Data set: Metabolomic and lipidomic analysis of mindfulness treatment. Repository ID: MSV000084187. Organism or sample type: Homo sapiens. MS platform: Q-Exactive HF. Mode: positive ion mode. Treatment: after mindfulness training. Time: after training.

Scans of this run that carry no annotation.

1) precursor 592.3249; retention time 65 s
++++ (70-100%): m/z 119.085
++ (10-30%): m/z 133.065,547.266
+ (0-10%): m/z 69.034,83.049,89.060,91.054,111.044,129.055,135.080,208.152,279.121,413.193,592.326

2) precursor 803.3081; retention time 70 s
++++ (70-100%): m/z 417.087,433.119
+++ (30-70%): m/z 451.128,803.305
++ (10-30%): m/z 89.060,244.963,271.074
+ (0-10%): m/z 103.075,191.142,474.145,597.139

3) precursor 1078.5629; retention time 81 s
++++ (70-100%): m/z 119.085
+++ (30-70%): m/z 531.273
++ (10-30%): m/z 133.065
+ (0-10%): m/z 83.050,91.054,107.086,111.044,129.055,135.080,235.147,263.127,307.116,397.201,411.179

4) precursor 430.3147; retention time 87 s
++++ (70-100%): m/z 430.321
++ (10-30%): m/z 311.184
+ (0-10%): m/z 66.047,101.862,109.065,181.049,255.122,265.915

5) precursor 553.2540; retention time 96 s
++++ (70-100%): m/z 553.255
+++ (30-70%): m/z 89.060,206.865
++ (10-30%): m/z 133.086,371.225
+ (0-10%): m/z 54.001,104.988,163.968,254.894,336.221,339.091

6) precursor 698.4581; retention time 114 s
++++ (70-100%): m/z 184.073
++ (10-30%): m/z 86.097,664.452
+ (0-10%): m/z 60.081,76.926,92.045,105.957,125.000,222.089,262.234,346.888,569.329,649.437,657.265

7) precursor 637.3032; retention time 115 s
++++ (70-100%): m/z 337.023,581.240,637.305
+++ (30-70%): m/z 83.050,147.117,184.073,393.086,525.178
++ (10-30%): m/z 57.071,185.076,239.046,469.114
+ (0-10%): m/z 76.927,86.097,124.998,141.069,159.080,227.046

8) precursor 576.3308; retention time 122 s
++++ (70-100%): m/z 119.085
++ (10-30%): m/z 133.065,531.271
+ (0-10%): m/z 52.996,69.034,89.060,91.054,104.107,124.047,135.080,176.193,263.126,397.196,576.333

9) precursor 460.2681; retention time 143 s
++++ (70-100%): m/z 119.085
++ (10-30%): m/z 135.080,415.208
+ (0-10%): m/z 68.048,69.034,107.086,224.893,281.134,436.119

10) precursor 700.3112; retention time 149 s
++++ (70-100%): m/z 659.285
+++ (30-70%): m/z 184.073
++ (10-30%): m/z 86.097
+ (0-10%): m/z 104.107,124.999,185.802,517.385,641.369,677.296

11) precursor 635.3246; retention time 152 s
++++ (70-100%): m/z 163.111,219.174
+++ (30-70%): m/z 223.051,467.137,579.261,635.324
++ (10-30%): m/z 57.070,107.049,271.204,279.114,361.093,523.200
+ (0-10%): m/z 147.080,173.097,203.143,215.143,241.194,305.033

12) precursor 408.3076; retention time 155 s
++++ (70-100%): m/z 81.019,250.177
+++ (30-70%): m/z 221.174,236.161
++ (10-30%): m/z 94.026,150.089,164.105,178.120,192.135,206.151,266.172,362.302
+ (0-10%): m/z 108.042,122.058,136.073,220.166,248.164,383.813

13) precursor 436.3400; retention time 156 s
++++ (70-100%): m/z 214.180,270.242,436.339
++ (10-30%): m/z 149.023,207.782
+ (0-10%): m/z 139.924,300.894,381.362

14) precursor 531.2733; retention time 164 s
++++ (70-100%): m/z 119.086
++ (10-30%): m/z 133.064
+ (0-10%): m/z 91.054,236.946,297.793,483.233

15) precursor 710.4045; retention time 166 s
++++ (70-100%): m/z 119.086
+++ (30-70%): m/z 133.065
++ (10-30%): m/z 184.073,237.164
+ (0-10%): m/z 117.841,206.923,299.995,531.265,561.986

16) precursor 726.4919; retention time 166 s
++++ (70-100%): m/z 184.073
++ (10-30%): m/z 86.097,207.063
+ (0-10%): m/z 83.959,87.119,124.999,146.106,160.165,174.902,692.485

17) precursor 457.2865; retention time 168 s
++++ (70-100%): m/z 401.224
+++ (30-70%): m/z 345.160,457.284
++ (10-30%): m/z 289.097
+ (0-10%): m/z 56.071,128.931,182.993,238.802

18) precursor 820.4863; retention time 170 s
++++ (70-100%): m/z 384.152
+++ (30-70%): m/z 219.174,820.488
++ (10-30%): m/z 206.879,206.903
+ (0-10%): m/z 60.924,87.116,94.903,179.849,228.759,341.144,350.962,351.338,554.849,602.316

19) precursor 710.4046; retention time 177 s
++++ (70-100%): m/z 119.085,133.065
++ (10-30%): m/z 237.163
+ (0-10%): m/z 80.025,91.054,117.116,235.147,279.120,392.237,398.785,411.177,589.369,684.799

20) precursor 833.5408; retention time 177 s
++++ (70-100%): m/z 163.111,219.174
+++ (30-70%): m/z 107.049
++ (10-30%): m/z 334.176,592.263
+ (0-10%): m/z 81.044,187.001,203.145,325.948,414.940,677.561,770.507

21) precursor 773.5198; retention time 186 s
++++ (70-100%): m/z 219.174
+++ (30-70%): m/z 191.142
+ (0-10%): m/z 71.089,107.062,140.845,219.150,237.887,318.831,709.811

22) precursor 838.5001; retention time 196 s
++++ (70-100%): m/z 219.174,838.491
+++ (30-70%): m/z 402.162
++ (10-30%): m/z 620.324
+ (0-10%): m/z 66.898,834.263

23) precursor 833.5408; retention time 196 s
++++ (70-100%): m/z 219.174
++ (10-30%): m/z 139.038,163.111,195.102
+ (0-10%): m/z 177.090,203.143,268.056,272.177,274.269,324.117,334.173,380.178,486.221,542.285,598.350,776.179,816.499

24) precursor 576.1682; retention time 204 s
++++ (70-100%): m/z 520.107
+++ (30-70%): m/z 463.048,479.080,497.090
++ (10-30%): m/z 206.861,299.024,317.036,333.028,333.067,481.058,576.167
+ (0-10%): m/z 67.975,206.837,272.913,290.922,303.341,315.055,352.407

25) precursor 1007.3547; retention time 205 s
++++ (70-100%): m/z 479.079,895.233
+++ (30-70%): m/z 206.866,299.025,333.067,463.048,497.090,951.296,1007.348
++ (10-30%): m/z 315.056,333.028
+ (0-10%): m/z 189.016,358.926,481.060,942.860,973.095

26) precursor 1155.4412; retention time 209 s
++++ (70-100%): m/z 683.230
+++ (30-70%): m/z 1099.378,1155.445
++ (10-30%): m/z 207.109,207.132,667.198
+ (0-10%): m/z 333.068,359.046,399.079,554.310,606.074,651.157

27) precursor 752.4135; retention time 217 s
++++ (70-100%): m/z 114.103
++ (10-30%): m/z 132.112,208.082
+ (0-10%): m/z 71.061,132.102,138.044,208.061,212.975,371.734,468.097

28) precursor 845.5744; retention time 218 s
++++ (70-100%): m/z 219.174
+++ (30-70%): m/z 179.106,845.574
++ (10-30%): m/z 163.111
+ (0-10%): m/z 86.104,121.025,171.146,346.177,688.390

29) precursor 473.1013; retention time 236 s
++++ (70-100%): m/z 361.192
+++ (30-70%): m/z 249.067,305.129,417.254
++ (10-30%): m/z 57.070,172.115,473.103
+ (0-10%): m/z 59.061,59.991,116.053,173.119

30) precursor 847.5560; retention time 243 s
++++ (70-100%): m/z 219.174
++ (10-30%): m/z 97.065,205.158,334.174,552.344
+ (0-10%): m/z 69.070,163.112,184.099,203.141,426.516,593.192,666.014
